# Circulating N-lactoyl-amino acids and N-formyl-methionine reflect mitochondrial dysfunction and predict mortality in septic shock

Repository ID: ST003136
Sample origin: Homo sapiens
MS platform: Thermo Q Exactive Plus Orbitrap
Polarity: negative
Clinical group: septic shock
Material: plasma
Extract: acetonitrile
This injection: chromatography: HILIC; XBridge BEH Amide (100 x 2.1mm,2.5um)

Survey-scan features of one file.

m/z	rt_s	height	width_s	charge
287.089	316	4.8e5	5	-
172.025	316	4.7e5	5	-
353.105	316	4.6e5	5	-
271.006	316	4.4e5	4	-
189.003	316	3.7e5	6	-
168.981	316	3.7e5	4	-
293.034	316	3.4e5	7	-
158.082	316	3.3e5	5	-
379.069	316	2.3e5	12	-
572.070	316	2.2e5	7	-
115.076	316	1.6e5	17	-
312.823	316	9.9e4	11	-
154.966	318	1.3e6	4	-
266.946	318	7.2e5	5	-
96.021	318	6.6e5	6	-
183.029	318	4.7e5	6	-
187.098	318	2.9e5	6	-
230.103	318	2.5e5	7	-
225.088	318	2.3e5	5	-
343.995	318	2.2e5	5	-
199.969	318	1.8e5	5	-
285.002	318	1.8e5	5	-
112.999	318	1.7e5	5	-
174.041	318	1.4e5	5	-
134.895	318	1.3e5	5	-
88.004	318	9.5e4	11	-
199.170	318	8.4e4	8	-
171.103	318	6.7e4	8	-
155.035	319	1.3e6	6	-
386.060	319	7.4e5	5	-
278.981	319	5.2e5	5	-
111.045	319	4.0e5	6	-
200.986	319	3.7e5	6	-
266.070	319	3.2e5	6	-
181.000	319	2.1e5	5	-
223.082	319	2.1e5	8	-
233.012	319	1.6e5	5	-
199.007	319	9.4e4	6	-
157.051	319	7.0e4	6	-
102.064	319	6.7e4	9	-
191.020	320	1.3e6	8	1
147.030	320	1.2e6	7	-
322.083	320	1.2e6	8	-
329.099	320	1.2e6	8	-
279.053	320	9.9e5	5	-
293.114	320	6.4e5	5	-
309.064	320	5.9e5	4	-
171.041	320	5.7e5	5	-
359.048	320	4.3e5	5	-
246.098	320	4.0e5	6	-
373.006	320	3.9e5	5	-
328.104	320	3.1e5	9	-
251.077	320	2.9e5	7	-
278.057	320	2.5e5	5	-
419.067	320	1.9e5	5	-
503.143	320	1.8e5	5	-
166.947	320	1.7e5	6	-
397.116	320	1.7e5	5	-
345.104	320	1.6e5	8	-
248.973	320	1.6e5	16	-
264.055	321	7.2e5	5	-
359.098	321	5.5e5	4	-
160.062	321	5.4e5	4	-
193.035	321	2.5e5	9	-
295.060	321	2.3e5	8	-
242.078	321	2.1e5	7	-
195.089	321	1.7e5	8	-
109.029	321	1.0e5	5	-
112.040	321	8.0e4	12	-
100.004	321	6.9e4	10	-
253.057	322	8.1e5	4	-
219.052	322	6.3e5	5	-
88.041	322	5.5e5	7	-
215.092	322	3.9e5	7	-
142.992	322	2.7e5	5	-
157.062	322	2.5e5	6	-
130.008	322	1.7e5	5	-
239.024	322	1.6e5	5	-
232.083	322	1.6e5	7	-
146.025	322	8.1e4	9	-
106.041	322	6.6e4	5	-
115.004	322	6.5e4	6	-
85.005	323	7.4e5	68	-
84.009	323	4.1e5	5	-
688.972	323	3.5e5	7	1
316.108	323	3.3e5	6	-
185.082	323	2.5e5	5	-
628.950	323	2.2e5	6	-
180.088	323	2.0e5	6	-
132.067	323	1.8e5	6	-
247.023	323	1.6e5	7	-
99.020	323	1.3e5	12	-
93.010	323	1.3e5	17	-
264.998	323	1.1e5	9	-
200.033	325	7.5e5	6	-
343.074	325	4.9e5	6	-
181.072	325	4.8e5	6	-
277.033	325	4.3e5	9	-
435.031	325	3.6e5	7	-
726.927	325	1.5e5	6	-
